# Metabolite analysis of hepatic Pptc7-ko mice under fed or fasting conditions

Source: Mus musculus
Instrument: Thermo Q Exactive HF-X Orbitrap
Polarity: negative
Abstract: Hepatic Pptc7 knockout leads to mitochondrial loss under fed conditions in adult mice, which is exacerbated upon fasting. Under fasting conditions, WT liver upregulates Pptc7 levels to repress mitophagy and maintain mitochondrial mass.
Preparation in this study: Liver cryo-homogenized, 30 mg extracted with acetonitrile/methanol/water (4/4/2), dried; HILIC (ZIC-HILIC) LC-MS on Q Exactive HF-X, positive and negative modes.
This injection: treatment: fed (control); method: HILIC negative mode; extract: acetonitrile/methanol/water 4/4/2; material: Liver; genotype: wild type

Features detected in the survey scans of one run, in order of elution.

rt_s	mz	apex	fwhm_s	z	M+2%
391	752.5243	6.7e5	9	-	-
392	513.5304	4.0e6	3	1	-
392	515.0284	2.2e6	3	1	-
392	515.0536	1.5e6	3	-	-
392	99.0078	4.3e6	5	-	-
393	769.5538	7.4e5	19	-	-
393	844.5125	2.3e6	13	1	29
393	761.4971	1.8e6	16	-	-
393	73.0285	1.4e6	42	-	-
393	724.4852	1.0e6	21	1	-
394	530.2793	2.9e6	35	1	-
394	514.0826	1.1e6	6	-	-
395	200.4980	1.6e6	15	2	-
396	736.4934	5.5e6	12	1	-
396	820.5110	1.2e6	8	1	-
396	111.0078	3.7e6	8	-	-
396	91.0292	1.3e6	8	-	-
396	200.9942	7.1e5	10	-	-
397	112.9868	4.0e6	7	-	-
398	111.0078	3.7e6	2	-	-
398	98.0238	1.5e6	45	-	-
399	179.0344	9.5e5	32	-	-
400	84.9502	4.0e6	29	-	-
400	91.0292	1.3e6	10	-	-
402	85.0034	2.2e6	30	-	-
402	83.0129	9.6e5	62	-	-
402	87.0078	1.9e6	38	-	-
402	154.8756	9.6e5	20	-	-
402	232.6935	7.4e5	20	-	-
402	146.8494	7.1e5	21	-	-
403	71.0128	2.9e6	38	-	-
403	166.0537	6.6e5	28	-	-
406	744.5490	1.2e6	8	-	-
406	204.0662	1.1e6	18	-	-
406	375.8942	8.3e5	18	-	-
406	412.8254	6.7e5	23	-	-
407	235.9209	8.1e5	20	-	-
408	156.0044	1.7e6	287	-	-
408	124.0007	2.1e6	37	-	-
408	500.2791	1.3e6	36	-	-
408	392.8509	1.2e6	21	-	-
408	336.9099	1.0e6	22	-	-
408	155.1248	9.1e5	18	-	-
408	233.1531	8.8e5	7	-	-
408	141.1235	8.7e5	17	-	-
409	111.0079	4.4e6	15	-	-
409	294.8882	3.7e6	23	-	-
409	712.4930	2.5e6	8	1	-
409	87.0078	1.9e6	25	-	-
409	524.2788	1.6e6	32	-	-
409	294.9424	1.0e6	23	-	-
409	167.9311	9.0e5	25	-	-
409	512.8383	8.8e5	21	-	-
409	648.3479	6.5e5	11	-	-
409	71.0128	3.0e6	8	-	-
409	313.9311	1.3e6	25	-	-
409	352.8580	1.1e6	22	1	-
409	396.9311	9.1e5	18	-	-
410	234.9287	1.5e6	20	-	-
410	140.9073	8.0e5	21	-	-
411	235.9535	4.4e6	35	-	-
411	647.3444	1.6e6	14	-	-
411	157.0052	1.1e6	289	-	-
411	796.5127	8.9e5	6	1	-
411	237.0913	1.7e6	20	-	-
412	214.9138	8.6e5	23	-	-
412	94.9797	5.9e6	53	-	-
412	156.0006	4.0e6	336	-	-
412	310.9564	1.4e6	24	-	-
412	513.2722	8.1e5	15	-	-
413	156.9979	2.6e6	293	-	-
413	136.9905	1.8e6	138	-	-
413	148.9694	7.5e5	22	-	-
414	178.0174	5.6e6	23	-	-
414	512.2693	2.8e6	16	-	-
414	274.8807	1.5e6	20	-	-
415	207.9938	4.3e6	10	2	-
415	339.0786	6.9e5	16	-	-
416	516.2889	5.3e6	7	-	-
416	112.9847	4.6e6	22	-	-
416	483.0969	2.8e6	6	1	-
416	480.3100	1.4e6	22	1	-
416	478.2943	1.1e6	25	1	-
416	156.9434	1.0e6	22	-	-
416	233.9779	9.6e5	20	1	-
416	476.2784	8.7e5	28	1	-
416	208.9342	6.8e5	27	-	-
417	452.2786	2.7e6	27	-	-
417	71.0128	2.7e6	3	-	-
417	209.0452	7.2e5	31	-	-
417	174.9541	4.3e6	22	-	-
417	116.0245	1.8e6	9	-	-
417	132.8671	1.3e6	32	-	-
417	91.0292	1.2e6	11	-	-
418	123.9012	3.0e6	33	-	-
418	155.9462	1.6e6	22	-	-
418	112.9870	4.1e6	22	-	-
418	946.5790	8.6e5	7	1	27
419	111.0079	3.9e6	15	-	-
419	71.0128	2.9e6	11	-	-
420	99.0078	5.0e6	34	-	-
421	137.9858	1.2e6	36	-	-
421	124.9872	6.8e5	33	-	-
421	116.9277	1.5e6	16	-	-
421	849.5742	6.5e5	6	-	-
422	892.6078	4.7e6	6	1	22
422	112.9869	4.3e6	5	1	-
422	890.5930	3.1e6	6	1	-
422	909.5510	2.5e6	4	1	-
422	176.0381	1.8e6	7	1	-
422	843.5503	7.7e5	8	-	-
422	824.5663	6.7e5	8	-	-
422	847.5620	1.8e6	8	1	-
422	147.0291	8.3e5	63	-	-
422	863.5633	7.0e5	14	-	-
423	790.5381	3.5e6	7	1	22
423	91.0292	1.1e6	8	-	-
423	867.5503	1.0e6	7	1	-
424	170.9963	4.3e6	12	-	-
424	766.5404	3.8e6	9	1	-
424	838.5616	3.3e6	8	1	-
424	881.5200	2.0e6	5	1	-
424	147.9458	1.8e6	81	1	-
424	229.1556	1.5e6	9	1	-
424	162.0223	1.5e6	13	-	-
424	823.5624	1.4e6	8	-	-
424	794.5722	1.0e6	7	1	26
424	871.5367	8.2e5	4	1	-
424	130.9304	9.6e5	40	-	-
425	196.0281	5.3e6	12	-	-
425	146.0273	7.0e5	11	-	-
425	855.5042	7.8e5	4	1	-
425	825.5764	7.7e5	8	-	-
425	174.0118	6.9e5	40	-	-
425	871.6261	6.7e5	5	1	-
426	814.5619	5.0e6	9	1	-
426	770.5715	1.9e6	6	1	14
426	768.5546	1.9e6	7	1	-
426	208.9855	1.6e6	11	-	-
426	827.5952	9.7e5	4	1	-
426	830.5921	6.7e5	4	1	-
427	859.5325	4.8e6	6	1	-
427	799.5620	4.1e6	6	1	-
427	861.5501	3.6e6	4	1	-
427	175.0242	2.0e6	9	1	-
427	802.5617	1.2e6	5	1	-
427	821.5635	9.3e5	8	1	-
428	790.5638	3.8e6	4	1	-
428	788.5481	7.2e5	5	1	-
429	792.5771	2.3e6	5	1	-
429	819.5509	2.2e6	8	1	-
429	898.5800	2.1e6	6	1	-
429	716.5239	7.6e5	4	1	-
430	292.9460	2.2e6	7	-	-
430	310.9023	4.0e6	7	-	-
430	233.9241	3.3e6	6	1	7
431	292.8917	4.2e6	7	-	-
431	234.9215	2.1e6	7	-	-
431	91.0292	1.4e6	8	-	-
431	370.8689	1.2e6	6	1	28
431	293.8912	8.6e5	7	-	-
431	311.9018	8.0e5	6	-	-
431	349.0768	3.8e6	5	1	-
431	235.9536	2.8e6	8	-	-
431	111.0079	2.0e6	10	-	-
431	135.0305	1.2e6	6	-	-
431	352.0513	1.2e6	4	-	-
431	434.8616	8.2e5	6	1	-
431	330.0693	7.5e5	6	-	-
431	243.8993	6.7e5	10	-	-
431	154.8760	6.5e5	7	-	-
432	314.9281	2.7e6	9	-	-
432	254.9611	2.0e6	10	-	-
432	148.9058	1.2e6	8	-	-
432	254.9066	8.9e5	7	-	-
432	146.8496	8.7e5	10	-	-
433	85.0034	2.0e6	7	-	-
433	374.8947	1.1e6	8	1	-
434	129.0185	2.2e6	6	-	-
435	99.0078	1.8e6	18	-	-
435	244.8972	1.6e6	8	-	-
435	140.9854	8.9e5	18	-	-
435	336.9100	8.3e5	9	-	-
436	289.8969	8.2e5	9	-	-
436	473.1456	7.9e5	35	-	-
437	116.0246	2.1e6	21	-	-
438	124.0008	2.8e6	40	-	-
438	305.0232	2.4e6	10	1	-
438	271.9406	2.0e6	11	-	-
438	141.1233	1.3e6	11	-	-
438	387.0266	7.3e5	8	-	-
438	116.9716	6.4e5	12	-	-
438	435.9471	6.4e5	6	-	-
438	85.0034	2.4e6	5	-	-
438	219.9773	1.7e6	8	-	-
438	381.0095	1.4e6	5	1	-
438	141.0479	7.0e5	16	-	-
439	127.8965	1.3e6	9	-	-
439	238.9481	8.9e5	11	-	-
439	299.0063	4.3e6	29	1	-
